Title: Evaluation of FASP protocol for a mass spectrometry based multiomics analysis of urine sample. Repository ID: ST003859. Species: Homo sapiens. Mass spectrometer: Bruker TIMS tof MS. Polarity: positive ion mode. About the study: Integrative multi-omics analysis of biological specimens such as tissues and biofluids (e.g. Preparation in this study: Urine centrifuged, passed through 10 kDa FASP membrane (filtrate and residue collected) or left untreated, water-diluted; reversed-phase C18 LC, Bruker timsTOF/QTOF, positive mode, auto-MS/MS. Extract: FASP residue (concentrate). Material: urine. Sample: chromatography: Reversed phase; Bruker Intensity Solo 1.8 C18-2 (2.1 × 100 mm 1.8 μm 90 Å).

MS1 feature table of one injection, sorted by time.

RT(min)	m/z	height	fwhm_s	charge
5.65	832.3352	2.5e3	3	-
5.66	865.6538	9.5e3	4	2
5.66	344.1439	4.9e3	6	-
5.66	299.1590	4.5e3	6	1
5.66	406.1581	3.0e3	5	-
5.66	226.1178	2.9e3	5	-
5.66	210.0754	2.3e3	5	-
5.67	579.7727	6.5e3	5	2
5.67	70.0286	6.2e3	6	-
5.67	292.1203	5.2e3	5	-
5.67	315.1538	4.7e3	5	-
5.67	184.0961	2.7e3	5	-
5.67	326.1583	2.2e3	5	-
5.67	445.1444	2.2e3	5	-
5.68	540.1181	1.0e4	5	1
5.68	132.1012	6.6e3	7	-
5.68	311.1588	5.8e3	5	-
5.68	294.1006	3.9e3	7	-
5.68	69.0332	3.8e3	5	-
5.68	376.1224	3.8e3	5	-
5.68	273.1432	2.6e3	6	-
5.68	504.2173	2.3e3	6	-
5.68	225.1226	2.3e3	4	-
5.69	143.1174	5.2e3	5	-
5.69	98.0598	4.9e3	5	-
5.69	359.0951	4.1e3	6	-
5.69	551.2065	3.4e3	5	-
5.69	356.0962	3.3e3	6	-
5.69	68.0492	3.2e3	6	-
5.69	368.1540	2.8e3	4	-
5.69	422.1431	2.5e3	6	-
5.70	651.2854	5.5e3	5	3
5.70	409.1701	5.0e3	5	1
5.70	183.0646	4.0e3	6	-
5.70	272.1230	3.1e3	5	-
5.70	381.0778	3.0e3	5	-
5.70	856.6425	2.9e3	5	2
5.70	230.0109	2.7e3	7	-
5.70	231.0603	2.7e3	12	-
5.70	301.0479	2.3e3	5	-
5.71	125.1067	9.0e3	6	1
5.71	250.1099	5.8e3	5	-
5.71	334.1596	4.3e3	6	1
5.71	233.0835	3.1e3	5	-
5.71	856.8928	3.1e3	5	-
5.71	288.1330	2.8e3	5	-
5.71	169.0600	2.4e3	8	-
5.72	209.1267	9.2e3	5	-
5.72	204.0859	8.9e3	5	-
5.72	176.0700	2.6e3	6	-
5.73	366.1380	8.6e3	5	1
5.73	352.1014	8.6e3	6	-
5.73	454.1539	6.8e3	5	1
5.73	457.1553	5.0e3	5	2
5.73	875.8590	4.8e3	4	1
5.73	219.1330	4.4e3	5	-
5.73	852.3924	4.1e3	5	2
5.73	256.0807	3.3e3	5	-
5.73	411.1385	2.6e3	7	-
5.73	167.0332	2.5e3	6	-
5.74	852.6428	6.8e3	5	1
5.74	224.1274	6.7e3	5	-
5.74	449.1728	5.3e3	5	2
5.74	187.1797	3.9e3	5	-
5.74	187.1433	3.7e3	6	-
5.74	438.1825	3.6e3	6	2
5.74	853.1451	3.4e3	4	-
5.74	330.1470	2.9e3	5	-
5.75	788.3455	4.2e3	4	2
5.75	368.1441	4.2e3	6	-
5.75	261.2163	3.7e3	4	-
5.75	606.2957	2.2e3	5	-
5.76	361.1014	8.5e3	4	1
5.76	204.1589	4.3e3	4	-
5.76	288.1795	4.3e3	12	-
5.76	375.1863	3.6e3	8	1
5.76	387.1859	3.0e3	8	1
5.76	774.3637	2.7e3	4	-
5.76	215.1386	2.2e3	5	-
5.76	115.0749	2.1e3	5	-
5.77	686.7875	3.7e3	5	2
5.77	329.1158	3.5e3	5	1
5.77	774.1149	2.3e3	5	2
5.77	186.1477	2.3e3	5	-
5.78	505.1761	8.0e3	4	1
5.78	671.3085	6.8e3	5	2
5.78	368.0961	4.1e3	5	-
5.78	463.2257	3.8e3	5	-
5.78	291.1058	3.8e3	3	-
5.78	238.1176	3.4e3	5	-
5.78	286.1643	2.4e3	6	-
5.78	359.1431	2.4e3	5	-
5.78	309.1166	2.3e3	5	-
5.79	255.1330	1.1e4	6	-
5.79	713.3326	6.4e3	5	2
5.79	255.0972	5.9e3	7	1
5.79	274.1639	5.7e3	6	-
5.79	126.0543	5.5e3	6	-
5.79	861.6546	5.3e3	5	-
5.79	331.0990	4.6e3	5	-
5.79	278.1099	4.4e3	5	-
5.79	684.8200	4.0e3	6	2
5.79	210.1228	3.8e3	5	-
5.79	133.0853	3.8e3	8	-
5.79	861.4040	3.4e3	7	2
5.79	136.0610	3.1e3	4	-
5.79	366.1175	3.1e3	9	1
5.79	151.0860	2.7e3	4	-
5.79	328.1745	2.5e3	7	-
5.79	234.0766	2.2e3	7	-
5.80	140.0448	9.6e3	5	-
5.80	375.2112	9.3e3	6	1
5.80	269.1485	5.4e3	6	-
5.80	517.2009	4.5e3	5	1
5.80	238.0704	3.1e3	8	-
5.80	277.0782	2.6e3	7	-
5.80	69.0447	2.4e3	5	-
5.80	324.1532	2.1e3	16	-
5.80	109.0281	2.1e3	7	-
5.81	180.1013	1.2e4	5	1
5.81	277.1173	4.5e3	9	-
5.81	342.0853	4.4e3	5	-
5.81	302.0859	3.2e3	6	-
5.81	358.1594	2.9e3	6	-
5.81	309.1797	2.8e3	7	-
5.82	121.0278	1.1e4	7	-
5.82	357.2006	5.8e3	5	1
5.82	318.1649	5.0e3	6	1
5.82	448.1925	4.5e3	5	1
5.82	243.1696	3.7e3	5	-
5.82	486.1956	3.7e3	4	1
5.82	862.1557	2.7e3	9	-
5.82	351.1063	2.7e3	11	-
5.83	407.1832	4.2e3	5	1
5.83	208.0960	3.2e3	7	-
5.83	472.1254	3.0e3	8	1
5.83	176.0370	2.8e3	6	-
5.83	241.1175	2.5e3	9	-
5.83	221.0912	2.4e3	7	-
5.83	190.0858	2.3e3	7	-
5.84	389.1540	6.8e3	6	1
5.84	237.0750	5.7e3	5	-
5.84	243.6544	5.1e3	4	-
5.84	770.8641	5.0e3	7	2
5.84	89.0594	4.3e3	5	-
5.84	346.1845	3.3e3	5	-
5.84	336.1462	3.1e3	5	-
5.84	45.0334	2.4e3	5	-
5.84	298.1630	2.4e3	7	-
5.84	315.1550	2.2e3	4	-
5.85	334.1749	9.0e3	7	1
5.85	231.1695	8.0e3	4	1
5.85	300.1425	7.0e3	4	1
5.85	227.1275	5.4e3	5	-
5.85	218.0418	3.4e3	5	-
5.85	84.0806	2.8e3	11	-
5.85	401.1793	2.5e3	7	-
5.85	851.6530	2.1e3	9	2
5.86	195.1121	6.7e3	6	-
5.86	847.9051	6.3e3	5	-
5.86	474.1714	4.0e3	5	1
5.86	173.0550	3.5e3	7	-
5.86	847.4035	3.1e3	6	1
5.86	243.1330	2.4e3	15	-
5.86	851.4026	2.4e3	4	2
5.86	114.0657	2.3e3	5	-
5.87	317.2057	6.5e3	5	1
5.87	403.1591	6.0e3	5	1
5.87	847.6541	5.3e3	5	2
5.87	70.0285	5.2e3	7	-
5.87	554.6774	4.4e3	5	-
5.87	693.0945	4.1e3	5	2
5.87	692.8429	2.9e3	5	2
5.87	171.1122	2.6e3	5	-
5.88	240.1331	9.7e3	5	1
5.88	330.1469	8.5e3	5	1
5.88	457.1810	6.1e3	4	-
5.88	209.1167	4.2e3	5	-
5.88	162.0544	4.2e3	6	-
5.88	554.8780	4.1e3	5	-
5.88	268.1285	3.4e3	6	-
5.88	554.4762	3.1e3	5	-
5.88	462.3991	3.0e3	6	3
5.88	555.0782	2.7e3	6	-
5.88	462.2318	2.7e3	5	3
5.88	571.7749	2.1e3	6	2
5.89	245.1491	8.9e3	4	-
5.89	426.1967	4.7e3	5	1
5.89	488.1611	4.7e3	5	1
5.89	607.2475	3.5e3	4	1
5.89	1088.5063	2.5e3	4	2
5.89	309.0530	2.3e3	8	-
5.89	44.0495	2.1e3	7	-
5.90	183.1121	7.6e3	6	-
5.90	244.1171	5.8e3	5	1
5.90	726.0062	3.7e3	4	3
5.90	348.2002	3.4e3	9	-
5.90	270.1327	3.1e3	5	-
5.90	155.1172	2.9e3	4	-
5.90	402.2227	2.8e3	6	3
